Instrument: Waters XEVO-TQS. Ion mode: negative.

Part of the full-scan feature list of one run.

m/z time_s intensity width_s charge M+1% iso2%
159.088 74 6.8e6 24 - - -
116.448 74 6.8e6 76 - - -
159.024 74 6.6e6 26 - - -
158.511 74 6.6e6 16 - - -
254.990 74 5.7e6 42 - - -
231.815 74 5.6e6 34 - - -
117.281 74 5.1e6 63 - - -
255.502 74 5.0e6 47 - - -
311.133 74 4.9e6 32 - - -
116.384 74 4.9e6 18 - - -
159.216 74 4.9e6 21 - - -
231.879 74 4.6e6 42 - - -
287.895 76 3.0e7 26 - - -
287.639 76 2.2e7 37 - - -
116.833 76 1.3e7 47 - - -
288.343 76 1.0e7 37 - - -
288.471 76 6.8e6 26 - - -
232.839 76 6.5e6 21 - - -
62.347 76 6.2e6 45 - - -
245.387 76 6.0e6 63 - - -
254.734 76 4.8e6 47 - - -
289.304 76 4.4e6 24 - - -
62.027 79 3.2e7 47 - - -
62.091 79 3.2e7 50 - - -
243.851 79 2.5e7 58 - - -
61.643 79 2.4e7 50 - - -
244.107 79 2.0e7 58 - - -
244.235 79 1.1e7 58 - - -
236.745 79 8.7e6 47 - - -
237.129 79 7.4e6 50 - - -
288.728 79 7.2e6 37 - - -
288.856 79 6.5e6 32 - - -
240.714 79 5.5e6 37 - - -
311.005 79 4.9e6 37 - - -
243.915 82 2.8e7 53 - - -
62.219 82 2.1e7 50 - - -
288.215 82 2.0e7 32 - - -
61.515 82 1.7e7 50 - - -
236.937 82 9.3e6 42 - - -
255.182 82 7.0e6 42 - - -
233.096 82 5.4e6 26 - - -
220.100 82 5.3e6 71 - - -
266.641 82 4.7e6 45 - - -
61.579 84 2.1e7 47 - - -
234.952 84 1.7e7 50 - - -
235.144 84 1.5e7 50 - - -
234.440 84 7.9e6 47 - - -
283.158 84 6.8e6 37 - - -
267.089 84 5.9e6 45 - - -
324.769 84 4.6e6 29 - - -
266.577 84 4.3e6 40 - - -
61.963 87 3.1e7 50 - - -
243.659 87 2.8e7 40 - - -
62.283 87 1.7e7 45 - - -
243.403 87 1.6e7 29 - - -
283.030 87 7.7e6 42 - - -
255.118 87 5.8e6 53 - - -
243.275 87 5.3e6 69 - - -
325.217 87 4.9e6 32 - - -
61.835 90 3.2e7 47 - - -
62.155 90 3.1e7 50 - - -
61.899 90 2.8e7 50 - - -
243.723 90 2.5e7 58 - - -
243.531 90 2.3e7 29 - - -
243.467 90 1.8e7 66 - - -
235.080 90 1.5e7 50 - - -
234.632 90 1.4e7 50 - - -
234.504 90 1.1e7 47 - - -
243.339 90 1.0e7 37 - - -
325.025 90 4.9e6 45 - - -
266.833 90 4.8e6 47 - - -
310.941 90 4.5e6 42 - - -
217.219 92 3.3e7 50 - - -
61.771 92 2.9e7 50 - - -
217.283 92 2.5e7 53 - - -
61.707 92 2.5e7 50 - - -
235.208 92 1.3e7 45 - - -
237.065 92 8.4e6 53 - - -
237.193 92 6.6e6 50 - - -
254.798 92 5.3e6 26 - - -
217.859 92 5.1e6 53 - - -
254.862 92 4.9e6 53 - - -
225.797 92 4.4e6 37 - - -
244.171 95 1.6e7 61 - - -
235.272 95 9.2e6 50 - - -
240.970 95 5.2e6 53 - - -
243.787 98 2.6e7 61 - - -
244.043 98 2.4e7 58 - - -
243.979 98 2.4e7 53 - - -
243.595 98 2.0e7 61 - - -
217.347 98 1.8e7 55 - - -
217.411 98 9.6e6 50 - - -
135.975 98 7.5e6 26 - - -
135.847 98 6.7e6 50 - - -
267.025 98 6.0e6 47 - - -
235.336 98 5.6e6 47 - - -
219.779 98 5.3e6 47 - - -
217.475 98 5.2e6 53 - - -
219.651 98 4.4e6 53 - - -
217.091 100 3.8e7 53 - - -
61.451 100 7.5e6 45 - - -
136.040 100 7.0e6 55 - - -
244.299 100 6.4e6 42 - - -
136.168 100 5.4e6 53 - - -
241.098 100 5.2e6 50 - - -
119.073 100 4.4e6 47 - - -
219.972 103 6.5e6 40 - - -
219.907 103 6.2e6 53 - - -
174.965 103 4.4e6 61 - - -
220.164 105 5.8e6 34 - - -
220.036 105 5.3e6 55 - - -
175.029 105 4.6e6 34 - - -
133.927 129 3.5e7 17 - - -
134.247 129 3.5e7 17 - - -
134.055 129 3.4e7 14 - - -
133.863 129 3.4e7 14 - - -
133.991 129 3.3e7 17 - - -
134.119 129 3.2e7 17 - - -
134.183 129 3.2e7 14 - - -
133.735 129 3.2e7 14 - - -
133.799 129 2.9e7 17 - - -
133.671 129 2.7e7 14 - - -
134.311 129 2.0e7 17 - - -
133.607 129 1.9e7 14 - - -
134.375 129 1.7e7 17 - - -
133.543 129 1.5e7 14 - - -
134.439 129 7.9e6 17 - - -
133.479 129 5.8e6 17 - - -
124.195 151 4.6e6 33 - - -
160.816 154 6.1e6 8 - - -
123.555 154 5.6e6 51 - - -
162.481 154 5.0e6 13 - - -
125.924 154 4.6e6 54 - - -
163.121 154 4.3e6 8 - - -
123.811 157 6.2e6 40 - - -
214.402 157 4.5e6 24 - - -
124.131 159 8.6e6 16 - - -
124.003 159 7.5e6 29 - - -
123.875 159 7.1e6 45 - - -
123.747 159 5.9e6 45 - - -
123.683 159 5.2e6 45 - - -
125.668 159 5.1e6 34 - - -
125.988 159 5.0e6 45 - - -
126.052 159 4.7e6 37 - - -
123.619 159 4.5e6 51 - - -
124.067 162 7.6e6 18 - - -
212.993 162 5.2e6 24 - - -
223.493 162 5.2e6 18 - - -
214.978 162 5.1e6 26 - - -
125.860 162 5.1e6 54 - - -
223.813 162 5.0e6 34 - - -
223.557 162 4.6e6 13 - - -
213.057 162 4.6e6 16 - - -
125.604 162 4.4e6 48 - - -
123.939 164 6.4e6 45 - - -
214.914 164 6.4e6 26 - - -
214.850 164 5.9e6 24 - - -
214.722 164 5.4e6 24 - - -
214.594 164 5.2e6 18 - - -
217.411 164 5.1e6 26 - - -
212.417 164 5.0e6 11 - - -
125.732 164 4.8e6 29 - - -
214.786 164 4.8e6 37 - - -
203.710 164 4.8e6 29 - - -
212.545 164 4.7e6 21 - - -
204.030 164 4.6e6 21 - - -
212.737 164 4.6e6 29 - - -
203.774 164 4.6e6 21 - - -
214.466 164 4.4e6 13 - - -
223.685 164 4.4e6 21 - - -
223.941 164 4.4e6 42 - - -
203.902 164 4.3e6 24 - - -
125.796 167 6.1e6 40 - - -
125.540 167 5.1e6 40 - - -
232.903 172 5.2e6 37 - - -
134.759 175 5.0e6 16 - - -
216.899 178 2.8e7 37 - - -
217.347 178 1.1e7 13 - - -
233.096 178 6.9e6 32 - - -
235.016 178 6.9e6 21 - - -
232.839 178 6.3e6 32 - - -
232.967 178 6.3e6 32 - - -
134.695 178 6.2e6 11 - - -
232.711 178 6.2e6 21 - - -
233.160 178 5.5e6 34 - - -
132.774 178 5.3e6 18 - - -
234.760 178 5.3e6 24 - - -
200.701 178 5.2e6 13 - - -
234.888 178 5.2e6 21 - - -
234.824 178 5.0e6 34 - - -
232.647 178 4.9e6 32 - - -
133.030 178 4.7e6 26 - - -
132.902 178 4.6e6 21 - - -
134.631 178 4.6e6 13 - - -
132.838 178 4.5e6 18 - - -
235.208 178 4.4e6 16 - - -
235.080 178 4.4e6 16 - - -
298.970 178 4.3e6 13 - - -
217.091 180 2.5e7 40 - - -
217.219 180 2.1e7 37 - - -
234.952 180 8.6e6 13 - - -
233.031 180 7.1e6 34 - - -
235.144 180 7.0e6 13 - - -
232.775 180 6.6e6 32 - - -
134.951 180 5.5e6 16 - - -
200.765 180 5.4e6 21 - - -
232.583 180 4.7e6 32 - - -
201.214 180 4.6e6 32 - - -
135.015 180 4.5e6 13 - - -
234.632 180 4.4e6 26 - - -
141.097 183 3.9e7 11 - - -
140.969 183 3.8e7 11 - - -
140.905 183 3.7e7 16 - - -
141.033 183 3.7e7 16 - - -
140.777 183 3.5e7 16 - - -
140.841 183 3.1e7 16 - - -
141.225 183 3.0e7 11 - - -
141.161 183 3.0e7 16 - - -
140.713 183 2.7e7 18 - - -
140.649 183 2.2e7 18 - - -
141.289 183 2.2e7 16 - - -
140.585 183 2.2e7 13 - - -
140.521 183 1.5e7 16 - - -
141.353 183 1.4e7 13 - - -
141.417 183 8.7e6 13 - - -
140.457 183 7.9e6 13 - - -
164.786 191 1.4e7 11 - - -
164.658 191 1.2e7 11 - - -
164.914 191 1.2e7 16 - - -
165.106 191 1.1e7 21 - - -
165.042 191 1.0e7 16 - - -
165.234 191 9.0e6 16 - - -
165.298 191 7.7e6 21 - - -
121.058 191 6.3e6 11 - - -
164.529 191 6.0e6 21 - - -
120.738 191 5.5e6 8 - - -
120.674 191 5.2e6 8 - - -
121.186 191 4.9e6 18 - - -
164.978 193 1.1e7 21 - - -
164.850 193 9.7e6 13 - - -
165.170 193 9.4e6 11 - - -
164.722 193 9.1e6 11 - - -
164.593 193 7.3e6 21 - - -
96.985 230 1.9e7 13 - - -
96.793 230 1.8e7 11 - - -
96.921 230 1.7e7 11 - - -
97.049 230 1.5e7 8 - - -
96.665 230 1.5e7 11 - - -
97.177 230 1.4e7 13 - - -
96.857 230 1.4e7 13 - - -
97.113 230 1.3e7 11 - - -
97.241 230 1.1e7 8 - - -
96.729 230 1.1e7 11 - - -
96.601 230 1.1e7 11 - - -
96.537 230 8.4e6 13 - - -
96.473 230 7.0e6 13 - - -
194.812 230 5.1e6 11 - - -
240.778 233 4.5e6 29 - - -
240.586 238 5.4e6 11 - - -
240.714 238 5.2e6 24 - - -
240.650 238 4.7e6 21 - - -
240.842 241 6.2e6 18 - - -
241.034 241 5.6e6 16 - - -
172.916 262 5.9e6 40 - - -
172.724 307 4.5e6 16 - - -
95.000 330 4.4e6 13 - - -
217.027 352 3.3e7 37 - - -
216.835 352 2.9e7 37 - - -
216.771 352 2.8e7 37 - - -
216.707 352 2.6e7 37 - - -
217.283 352 2.1e7 29 - - -
216.514 352 1.7e7 34 - - -
217.347 352 1.1e7 37 - - -
216.450 352 1.0e7 32 - - -
217.411 352 6.9e6 34 - - -
216.963 354 3.3e7 34 - - -
217.091 354 3.2e7 34 - - -
216.899 354 3.0e7 34 - - -
216.642 354 2.4e7 24 - - -
216.578 354 2.0e7 24 - - -
216.386 354 5.1e6 24 - - -
217.155 357 2.7e7 34 - - -
174.837 357 4.9e6 29 - - -
217.219 359 2.0e7 37 - - -
175.157 359 6.3e6 24 - - -
175.093 359 4.5e6 24 - - -
172.724 425 4.3e6 26 - - -
265.233 889 5.8e6 11 - - -
265.361 889 5.3e6 16 - - -
265.169 889 4.9e6 16 - - -
292.889 892 9.5e6 11 - - -
293.017 892 8.7e6 13 - - -
292.825 892 8.3e6 13 - - -
324.769 892 7.9e6 13 - - -
293.145 892 7.7e6 13 - - -
293.209 892 6.2e6 13 - - -
292.633 892 5.9e6 13 - - -
293.273 892 5.9e6 16 - - -
311.198 892 5.7e6 11 - - -
441.084 892 5.5e6 13 - - -
254.926 892 5.3e6 13 - - -
255.054 892 4.4e6 16 - - -
310.813 892 4.3e6 11 - - -
283.350 894 8.4e6 11 - - -
283.094 894 8.4e6 8 - - -
338.981 894 7.8e6 8 - - -
282.966 894 7.7e6 11 - - -
338.853 894 7.6e6 8 - - -
283.222 894 7.6e6 11 - - -
282.838 894 7.2e6 13 - - -
339.109 894 7.1e6 13 - - -
283.542 894 6.6e6 18 - - -
283.030 894 6.1e6 11 - - -
282.774 894 5.8e6 11 - - -
95.256 981 9.7e6 26 - - -
95.064 984 1.3e7 26 - - -
94.616 984 1.1e7 32 - - -
77.137 984 8.5e6 29 - - -
76.689 984 7.1e6 32 - - -
119.201 984 6.4e6 192 - - -
118.689 984 6.2e6 29 - - -
77.265 984 4.7e6 45 - - -
199.357 984 4.4e6 32 - - -
94.936 987 1.6e7 29 - - -
172.724 987 1.3e7 32 - - -
95.000 987 1.2e7 24 - - -
95.192 987 1.1e7 26 - - -
154.990 987 1.1e7 29 - - -
154.670 987 1.1e7 29 - - -
196.732 987 1.1e7 40 - - -
155.118 987 9.8e6 32 - - -
173.172 987 9.7e6 29 - - -
232.455 987 8.8e6 71 - - -
154.798 987 8.8e6 50 - - -
77.073 987 8.6e6 29 - - -
76.945 987 8.0e6 32 - - -
196.796 987 7.8e6 50 - - -
76.881 987 7.2e6 29 - - -
76.561 987 7.0e6 29 - - -
118.753 987 6.9e6 32 - - -
77.009 987 6.6e6 29 - - -
118.625 987 6.5e6 26 - - -
77.201 987 6.3e6 24 - - -
154.542 987 6.3e6 42 - - -
118.881 987 6.1e6 32 - - -
95.320 987 6.0e6 21 - - -
172.404 987 5.8e6 34 - - -
173.300 987 5.2e6 55 - - -
76.497 987 5.1e6 32 - - -
118.561 987 4.8e6 24 - - -
94.872 989 1.5e7 26 - - -
94.744 989 1.4e7 21 - - -
94.808 989 1.4e7 24 - - -
173.044 989 1.4e7 37 - - -
172.852 989 1.2e7 37 - - -
94.680 989 1.2e7 26 - - -
95.128 989 1.1e7 26 - - -
172.660 989 1.1e7 37 - - -
173.108 989 1.0e7 37 - - -
256.590 989 1.0e7 82 - - -
76.753 989 9.9e6 26 - - -
94.552 989 9.5e6 32 - - -
154.734 989 9.5e6 29 - - -
196.860 989 9.0e6 37 - - -
119.137 989 9.0e6 37 - - -
172.532 989 8.8e6 45 - - -
154.926 989 8.7e6 32 - - -
119.009 989 8.6e6 26 - - -
155.054 989 8.5e6 47 - - -
76.625 989 7.8e6 21 - - -
154.606 989 7.8e6 40 - - -
94.488 989 7.6e6 26 - - -
154.862 989 7.4e6 61 - - -
155.182 989 7.1e6 32 - - -
172.468 989 7.0e6 42 - - -
118.945 989 6.9e6 32 - - -
196.604 989 6.9e6 26 - - -
257.295 989 6.4e6 45 - - -
119.265 989 6.0e6 45 - - -
314.590 989 5.2e6 71 - - -
172.788 992 1.6e7 29 - - -
172.980 992 1.5e7 21 - - -
197.116 992 1.1e7 29 - - -
256.847 992 1.1e7 103 - - -
197.052 992 1.0e7 124 - - -
196.988 992 1.0e7 71 - - -
172.596 992 9.9e6 45 - - -
197.180 992 9.4e6 34 - - -
196.924 992 9.2e6 50 - - -
196.668 992 8.9e6 47 - - -
257.231 992 8.1e6 63 - - -
197.244 992 7.7e6 69 - - -
76.817 992 7.0e6 29 - - -
154.478 992 6.3e6 26 - - -
254.542 992 5.4e6 40 - - -
292.505 992 5.0e6 97 - - -
197.372 992 4.9e6 18 - - -
314.718 992 4.8e6 95 - - -
280.725 992 4.3e6 87 - - -
256.975 994 1.4e7 58 - - -
